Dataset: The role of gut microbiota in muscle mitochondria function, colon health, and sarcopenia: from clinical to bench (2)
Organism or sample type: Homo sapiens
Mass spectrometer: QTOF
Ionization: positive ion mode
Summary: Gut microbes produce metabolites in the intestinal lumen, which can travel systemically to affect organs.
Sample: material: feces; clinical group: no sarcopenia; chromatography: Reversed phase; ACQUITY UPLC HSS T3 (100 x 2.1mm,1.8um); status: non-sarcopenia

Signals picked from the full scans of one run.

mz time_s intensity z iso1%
835.533 381 3.8e4 1 39
407.279 381 2.8e4 1 17
830.576 381 1.2e4 1 41
429.261 381 5.3e3 1 25
389.268 381 2.9e3 1 29
920.507 381 2.4e3 1 42
353.247 381 1.5e3 1 29
371.258 381 1.3e3 - -
318.301 382 5.6e4 1 13
309.204 385 1.3e3 - -
362.326 385 7.5e3 1 19
406.352 385 1.3e3 - -
589.301 386 5.1e3 1 32
418.212 390 3.7e3 1 25
343.295 395 1.4e3 - -
228.196 398 1.2e4 1 12
250.178 398 6.4e3 1 13
272.258 400 1.2e3 - -
180.978 405 1.4e3 - -
443.242 407 3.5e3 1 24
316.285 408 1.3e3 - -
185.115 410 2.7e3 - -
292.235 411 2.5e4 1 15
424.306 413 4.4e3 1 20
837.546 413 1.7e3 1 41
817.584 414 3.1e5 1 47
839.564 414 1.1e5 1 41
834.608 414 2.1e4 1 43
855.536 414 1.8e4 1 39
426.321 414 1.7e4 1 17
373.274 414 9.0e3 1 22
355.263 414 6.0e3 1 22
799.570 414 2.6e3 1 42
897.519 414 1.9e3 1 42
447.249 414 1.6e3 1 29
924.539 414 1.9e3 1 44
205.143 418 1.2e3 - -
87.044 421 3.7e3 - -
227.126 421 6.7e3 - -
293.210 422 1.2e3 - -
295.226 423 1.3e3 - -
357.279 425 2.8e3 - -
475.339 425 1.8e3 1 27
358.295 426 5.0e3 1 16
351.214 428 1.2e3 1 26
591.317 430 3.1e3 1 33
288.290 431 1.3e3 - -
101.950 433 1.3e3 - -
302.306 433 9.5e4 1 11
346.332 436 1.5e4 1 15
390.357 439 1.6e3 1 24
415.212 441 9.9e3 1 20
437.193 441 2.9e3 1 25
432.237 441 1.2e3 - -
361.234 443 1.5e3 1 25
256.964 448 1.8e3 - -
553.210 449 2.0e3 1 35
531.228 449 1.3e3 - -
581.238 450 1.7e3 1 52
803.540 451 1.7e3 1 38
391.283 451 1.3e3 - -
300.290 453 6.6e3 1 17
282.279 453 2.7e3 1 18
675.540 454 1.1e3 1 53
393.287 455 1.6e5 1 14
376.260 455 5.8e4 1 15
773.492 455 1.2e4 1 39
751.509 455 2.4e3 1 39
414.215 455 2.3e3 1 27
421.317 455 1.4e3 1 23
398.242 455 4.7e4 1 15
269.211 458 1.2e3 - -
391.284 459 1.3e3 1 36
413.266 459 1.3e3 - -
415.213 464 1.3e5 1 16
432.239 464 7.9e4 1 16
453.167 464 1.3e4 1 18
851.396 464 3.5e3 1 41
281.139 464 2.8e3 1 18
135.081 464 2.1e3 - -
91.055 464 1.2e3 - -
437.194 464 3.2e4 1 17
119.085 464 7.3e3 1 10
460.269 464 1.7e3 1 30
599.391 474 1.3e3 1 28
209.154 476 1.4e3 - -
415.212 478 7.6e3 1 19
437.193 478 4.6e3 1 23
440.277 480 2.0e3 - -
773.442 480 1.2e3 1 39
281.247 481 1.2e3 - -
398.326 484 2.4e3 1 25
415.211 486 6.6e3 1 20
437.193 486 3.2e3 1 22
807.572 487 2.6e3 1 42
415.281 487 1.5e3 - -
357.279 488 3.1e4 1 18
785.590 488 3.1e3 1 41
440.277 489 3.3e3 1 20
330.337 491 4.0e4 1 15
